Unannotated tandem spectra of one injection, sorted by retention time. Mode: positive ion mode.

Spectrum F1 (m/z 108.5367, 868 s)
Mass|RelativeIntensity
96.010|100
87.005|80
95.010|32
98.012|20
105.016|7

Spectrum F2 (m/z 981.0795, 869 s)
Mass|RelativeIntensity
922.015|100
923.025|33
943.986|17
859.182|11
922.956|11
588.744|9
772.790|9
695.887|8
229.927|8
492.747|8

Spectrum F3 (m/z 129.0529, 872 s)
Mass|RelativeIntensity
129.052|100
114.975|13
111.080|12
86.998|12
105.040|10
101.060|9
83.067|8
111.046|5

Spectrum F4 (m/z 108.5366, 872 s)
Mass|RelativeIntensity
87.005|100
96.010|66
99.092|15
105.011|14
85.911|13
88.007|13
91.954|8

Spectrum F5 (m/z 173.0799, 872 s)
Mass|RelativeIntensity
173.082|100
150.016|92
131.952|17
151.020|16
149.944|15
143.997|13
128.955|12
169.979|11
155.115|11
168.023|11

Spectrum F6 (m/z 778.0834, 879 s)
Mass|RelativeIntensity
693.993|100
778.082|36
736.042|33
655.894|15
333.026|15
327.995|14
288.006|13
318.924|12
265.996|12
446.960|11

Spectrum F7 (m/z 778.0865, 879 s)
Mass|RelativeIntensity
693.994|100
778.079|65
736.027|35
694.997|22
495.871|12
243.946|12
561.965|11
538.719|10
646.862|10
657.868|10

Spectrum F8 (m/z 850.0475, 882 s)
Mass|RelativeIntensity
808.001|100
850.046|32
809.007|18
675.982|13
693.993|7
451.959|5
543.968|5
245.934|4
247.940|4
175.991|3

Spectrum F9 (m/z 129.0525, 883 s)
Mass|RelativeIntensity
129.053|100
100.074|11
115.975|11
111.043|8
99.121|7
101.063|7
97.978|5

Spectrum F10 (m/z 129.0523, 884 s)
Mass|RelativeIntensity
129.053|100
74.953|10
88.950|7

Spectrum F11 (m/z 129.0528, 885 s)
Mass|RelativeIntensity
129.051|100
119.012|13
123.959|6
110.008|6
95.051|5
83.086|4
113.961|4

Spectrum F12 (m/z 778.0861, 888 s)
Mass|RelativeIntensity
693.988|100
778.085|34
736.041|31
695.000|30
737.043|18
95.975|16
449.954|16
703.771|16
199.023|14
232.998|14

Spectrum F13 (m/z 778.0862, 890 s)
Mass|RelativeIntensity
693.989|100
778.091|47
736.041|16
561.969|13
554.648|10
317.932|9
694.993|9
414.880|9
597.314|9
243.938|8

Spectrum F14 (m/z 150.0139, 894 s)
Mass|RelativeIntensity
150.015|100
128.017|22
132.005|15
131.092|12
118.038|12
81.055|11
99.004|11
105.034|11
122.022|9
106.042|9

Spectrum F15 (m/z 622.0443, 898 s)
Mass|RelativeIntensity
331.955|100
245.939|79
475.992|49
287.947|48
274.935|46
285.953|46
267.946|42
333.956|38
393.966|35
289.948|32

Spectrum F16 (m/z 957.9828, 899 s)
Mass|RelativeIntensity
957.997|100
487.934|18
825.984|14
713.942|13
811.253|9
813.194|8
433.940|8
475.977|7
95.010|7
264.090|6

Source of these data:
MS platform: maXis
Run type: blank
Dataset: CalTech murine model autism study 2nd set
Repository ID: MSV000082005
